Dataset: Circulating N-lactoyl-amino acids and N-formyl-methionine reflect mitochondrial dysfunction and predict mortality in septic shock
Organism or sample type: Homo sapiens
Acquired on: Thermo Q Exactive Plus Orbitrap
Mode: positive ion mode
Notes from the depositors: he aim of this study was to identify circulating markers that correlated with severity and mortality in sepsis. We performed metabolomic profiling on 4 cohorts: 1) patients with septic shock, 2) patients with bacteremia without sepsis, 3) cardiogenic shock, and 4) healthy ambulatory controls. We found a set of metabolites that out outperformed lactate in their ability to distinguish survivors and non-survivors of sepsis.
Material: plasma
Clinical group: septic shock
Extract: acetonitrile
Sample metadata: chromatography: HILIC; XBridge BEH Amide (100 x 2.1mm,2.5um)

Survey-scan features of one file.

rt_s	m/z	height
96	579.238	3.4e5
96	802.593	3.2e5
96	90.091	2.6e5
96	826.593	2.5e5
96	193.143	2.4e5
96	772.548	2.4e5
96	678.505	2.0e5
96	194.138	1.8e5
96	87.734	1.7e5
96	169.133	1.2e5
97	313.148	9.1e5
97	428.375	7.8e5
97	550.196	7.3e5
97	437.180	6.2e5
97	265.164	6.1e5
97	470.384	5.5e5
97	400.077	5.3e5
97	456.368	4.8e5
97	439.099	4.7e5
97	579.276	4.2e5
97	422.326	4.0e5
97	673.527	3.9e5
97	731.604	3.9e5
97	454.389	3.5e5
97	466.298	3.3e5
97	256.300	3.3e5
97	615.244	3.3e5
97	155.118	2.8e5
97	455.192	2.8e5
97	118.065	2.8e5
97	115.088	2.7e5
97	467.180	2.4e5
97	727.574	2.4e5
97	188.066	2.3e5
97	448.341	2.3e5
97	300.134	2.1e5
97	452.373	2.1e5
97	77.949	2.0e5
97	521.420	1.7e5
97	237.148	1.6e5
97	301.141	1.6e5
97	384.310	1.3e5
97	432.207	1.2e5
97	251.200	1.1e5
97	93.021	1.1e5
97	165.091	1.1e5
98	811.663	1.0e6
98	396.310	9.8e5
98	729.590	9.5e5
98	517.330	6.0e5
98	430.243	5.7e5
98	227.175	5.7e5
98	904.590	4.3e5
98	813.680	4.3e5
98	415.196	3.9e5
98	627.534	3.8e5
98	500.304	3.6e5
98	394.295	3.5e5
98	470.202	3.4e5
98	329.143	3.4e5
98	785.650	2.8e5
98	622.394	2.7e5
98	809.649	2.7e5
98	477.173	2.7e5
98	816.621	2.1e5
98	167.034	2.0e5
98	121.028	1.6e5
98	96.081	1.5e5
98	393.122	1.5e5
98	359.142	1.3e5
98	284.116	1.0e5
98	109.101	9.9e4
98	152.128	8.9e4
99	330.246	4.3e5
99	252.053	4.1e5
99	360.090	3.9e5
99	482.293	3.6e5
99	179.128	2.3e5
99	383.330	1.4e5
99	156.102	1.2e5
99	182.081	1.1e5
99	223.169	7.5e4
101	344.185	7.6e5
101	392.279	6.0e5
101	265.129	4.9e5
101	209.103	2.3e5
101	416.264	1.5e5
101	602.299	1.5e5
101	283.107	1.1e5
101	95.085	1.1e5
102	875.363	9.1e5
102	218.065	7.4e5
102	356.279	6.3e5
102	546.355	4.0e5
102	512.268	2.2e5
102	816.301	2.1e5
102	510.355	2.0e5
102	444.368	2.0e5
102	204.086	1.4e5
102	249.097	1.2e5
103	442.352	8.6e5
103	114.037	7.3e5
103	359.134	6.5e5
103	302.117	4.1e5
103	689.234	4.0e5
103	346.066	3.7e5
103	366.264	3.6e5
103	516.295	3.6e5
103	542.323	3.2e5
103	743.291	3.2e5
103	122.060	2.7e5
103	819.377	2.6e5
103	349.139	2.3e5
103	136.076	2.1e5
103	578.405	2.1e5
103	271.242	1.8e5
103	654.233	1.8e5
103	490.175	1.8e5
103	500.321	8.6e4
103	922.783	6.8e4
103	124.076	6.2e4
104	494.323	8.8e5
104	480.308	6.0e5
104	376.096	5.8e5
104	502.292	5.3e5
104	482.324	5.3e5
104	416.315	4.2e5
104	426.306	2.6e5
104	470.332	2.3e5
104	440.337	1.7e5
104	466.353	1.1e5
104	197.153	9.1e4
104	116.107	7.9e4
105	416.336	3.5e5
105	184.060	3.3e5
105	563.228	2.8e5
105	846.753	1.5e5
105	104.070	9.3e4
105	94.065	7.8e4
105	412.143	7.8e4
105	580.241	7.7e4
105	96.044	7.0e4
105	822.751	6.4e4
107	478.292	5.1e5
107	340.248	4.2e5
107	454.292	2.6e5
107	213.159	2.2e5
107	872.769	1.8e5
107	330.263	1.7e5
107	468.308	1.2e5
107	219.068	7.8e4
107	820.738	7.2e4
107	414.300	6.1e4
108	414.321	4.6e5
108	72.081	4.1e5
108	308.117	3.7e5
108	238.051	3.1e5
108	848.769	2.4e5
108	900.800	1.9e5
108	82.065	1.8e5
108	443.144	1.0e5
108	110.060	1.0e5
108	81.053	7.7e4
108	221.153	6.3e4
109	141.102	7.7e5
109	424.342	6.9e5
109	404.364	5.8e5
109	178.105	5.3e5
109	874.785	4.9e5
109	237.134	2.8e5
109	313.096	2.8e5
109	477.173	2.3e5
109	877.803	2.0e5
109	107.073	1.9e5
109	470.201	1.8e5
109	902.815	1.7e5
109	102.055	1.3e5
109	280.162	1.2e5
109	466.279	9.8e4
109	898.783	9.2e4
109	167.034	8.4e4
109	493.147	6.8e4
109	144.102	6.2e4
110	297.101	8.5e5
110	82.065	3.0e5
110	500.304	2.5e5
110	399.329	2.3e5
110	396.311	2.0e5
110	72.044	1.2e5
110	483.296	8.1e4
111	372.310	4.8e5
111	339.201	4.8e5
111	361.183	4.3e5
111	412.305	2.3e5
111	161.071	2.0e5
111	327.148	1.1e5
111	200.142	8.4e4
111	518.334	8.1e4
111	356.228	7.1e4
112	617.238	1.0e6
112	397.159	1.4e5
112	549.212	1.3e5
112	394.295	1.1e5
112	142.105	6.5e4
114	192.159	5.7e5
114	129.066	2.0e5
114	135.092	9.8e4
114	149.071	7.4e4
114	878.807	7.2e4
114	564.231	6.8e4
114	283.122	4.5e4
115	100.090	2.3e5
115	849.772	1.7e5
115	876.297	1.2e5
115	100.148	9.5e4
115	340.204	9.0e4
115	93.021	6.9e4
115	225.999	5.9e4
115	542.157	5.5e4
116	101.073	8.7e5
116	123.055	3.1e5
116	578.228	2.7e5
116	171.149	2.4e5
116	535.239	2.0e5
116	139.087	1.7e5
116	437.235	1.4e5
116	453.209	1.3e5
116	89.059	1.3e5
116	518.210	1.2e5
116	187.144	1.1e5
116	162.038	1.0e5
116	97.040	9.8e4
116	140.082	9.2e4
116	497.235	8.5e4
116	345.136	8.0e4
116	365.253	5.7e4
117	477.310	9.8e5
117	297.138	7.3e5
117	556.126	6.0e5
117	242.150	5.4e5
117	256.175	4.9e5
117	876.799	2.9e5
117	434.286	2.4e5
117	87.055	1.7e5
117	328.204	1.6e5
117	409.183	1.3e5
117	481.262	1.1e5
117	178.089	1.0e5
117	305.157	1.0e5
117	197.153	9.7e4
117	177.112	8.0e4
117	387.137	6.3e4
117	655.236	6.3e4
117	171.138	6.2e4
118	143.077	4.9e5
118	365.157	1.8e5
118	415.253	1.7e5
118	133.086	1.5e5
118	335.222	1.3e5
118	522.338	1.1e5
118	398.078	9.4e4
118	639.243	8.6e4
118	304.059	8.2e4
118	153.127	6.6e4
118	94.065	5.9e4
118	251.164	4.7e4
120	195.123	1.0e6
120	175.086	4.3e5
120	371.227	3.8e5
120	677.270	1.4e5
121	327.201	8.3e5
121	281.106	2.7e5
121	301.053	2.6e5
121	393.209	1.9e5
121	96.044	1.5e5
121	240.152	1.5e5
121	227.175	1.1e5
121	143.074	1.1e5
121	298.097	1.1e5
121	116.053	6.6e4
121	330.170	5.9e4
122	307.137	3.2e5
122	390.259	2.4e5
122	160.108	1.8e5
122	525.288	6.2e4
122	541.261	6.0e4
122	82.053	5.5e4
123	151.096	6.4e5
123	181.037	2.3e5
123	243.181	1.3e5
123	207.110	1.2e5
123	76.076	1.0e5
123	188.139	1.0e5
123	101.060	8.1e4
123	283.049	7.6e4
123	542.149	7.4e4
123	285.156	7.4e4
123	678.273	6.5e4
123	140.069	6.2e4
123	602.298	5.5e4
124	608.384	7.6e5
124	173.128	2.4e5
124	682.226	2.0e5
124	244.191	1.9e5
124	349.183	1.7e5
124	557.129	1.6e5
124	653.414	1.5e5
124	339.016	1.5e5
124	323.042	1.5e5
124	125.107	1.4e5
124	243.055	1.3e5
124	820.223	1.2e5
124	660.243	1.0e5
124	173.078	9.0e4
124	268.140	7.7e4
124	206.139	6.6e4
124	539.198	6.1e4
124	427.309	5.7e4
124	579.226	5.2e4
124	81.053	4.7e4
125	249.134	8.3e5
125	643.228	4.0e5
125	126.091	3.6e5
125	108.056	2.1e5
125	226.180	2.1e5
125	478.312	1.8e5
125	84.056	1.7e5
125	445.789	1.6e5
125	321.227	1.5e5
125	259.190	1.4e5
125	168.123	1.3e5
125	464.181	1.3e5
125	589.301	1.2e5
125	168.065	1.2e5
125	627.534	1.2e5
125	904.590	1.0e5
125	382.279	1.0e5
125	850.782	9.7e4
125	79.021	9.3e4
125	277.201	8.2e4
125	254.084	7.7e4
125	171.076	6.6e4
125	298.128	6.1e4
125	828.515	5.8e4
125	303.170	5.5e4
125	587.286	4.5e4
127	251.175	4.1e5
127	404.175	1.6e5
127	163.086	1.1e5
127	301.042	1.1e5
127	320.124	8.3e4
127	766.297	5.8e4
128	818.222	7.8e5
128	652.411	3.4e5
128	313.133	2.0e5
128	850.307	1.1e5
128	459.280	6.9e4
128	250.093	6.0e4
128	610.391	6.0e4
128	729.280	4.8e4
129	401.262	3.1e5
129	946.234	1.9e5
129	535.154	1.8e5
129	518.130	1.3e5
129	313.154	9.0e4
129	326.709	8.7e4
129	579.221	7.8e4
129	134.060	6.2e4
129	133.797	6.1e4
129	877.300	5.5e4
129	229.155	5.0e4
129	446.290	4.9e4
130	301.053	1.6e5
130	518.139	8.4e4
131	379.248	3.0e5
131	143.078	2.3e5
131	710.259	1.3e5
131	740.463	1.3e5
131	833.410	1.0e5
131	569.342	9.6e4
131	348.722	8.7e4
131	169.133	6.6e4
131	304.230	6.0e4
131	170.100	5.7e4
131	193.122	5.6e4
131	904.827	5.5e4
131	156.077	5.1e4
131	113.035	4.9e4
133	167.074	6.0e5
133	492.191	5.0e5
133	945.232	3.4e5
133	357.235	2.7e5
133	99.044	2.0e5
133	153.059	1.9e5
133	195.113	1.8e5
133	194.104	1.7e5
133	153.071	1.5e5
133	819.377	1.1e5
133	511.829	8.9e4
133	478.197	8.8e4
